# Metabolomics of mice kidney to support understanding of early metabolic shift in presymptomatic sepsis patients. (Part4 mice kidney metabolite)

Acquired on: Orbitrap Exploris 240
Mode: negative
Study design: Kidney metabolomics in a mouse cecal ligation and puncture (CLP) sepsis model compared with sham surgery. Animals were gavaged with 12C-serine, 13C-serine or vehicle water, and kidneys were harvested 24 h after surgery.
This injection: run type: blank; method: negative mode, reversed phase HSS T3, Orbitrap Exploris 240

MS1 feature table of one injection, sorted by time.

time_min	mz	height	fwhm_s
13.13	115.957	3.3e4	32
13.13	236.920	2.7e4	5
13.14	644.851	2.8e4	14
13.14	251.852	2.5e4	4
13.15	218.952	2.8e4	12
13.16	462.878	7.5e4	30
13.16	305.860	4.2e4	86
13.16	550.799	4.1e4	28
13.16	290.890	4.1e4	22
13.16	89.941	3.1e4	20
13.16	520.910	2.7e4	7
13.16	221.842	2.6e4	5
13.17	325.907	3.9e4	12
13.17	274.960	2.6e4	14
13.18	154.974	3.1e4	5
13.18	319.890	3.0e4	12
13.18	100.953	3.0e4	7
13.18	128.871	2.7e4	8
13.18	206.979	2.5e4	10
13.18	211.925	2.5e4	11
13.19	793.690	3.7e4	36
13.19	320.833	3.4e4	11
13.19	191.946	3.1e4	31
13.19	756.741	3.1e4	6
13.19	136.906	2.4e4	12
13.20	538.801	3.5e4	11
13.20	455.786	2.8e4	12
13.21	257.920	3.7e4	18
13.21	339.807	3.6e4	17
13.21	318.798	2.9e4	6
13.21	335.881	2.8e4	10
13.22	182.902	3.4e4	14
13.22	744.784	3.0e4	7
13.22	369.877	2.7e4	6
13.22	178.904	2.6e4	3
13.22	208.977	2.4e4	4
13.23	223.902	1.1e5	15
13.23	210.916	3.3e4	6
13.23	518.831	3.2e4	11
13.23	257.906	3.1e4	13
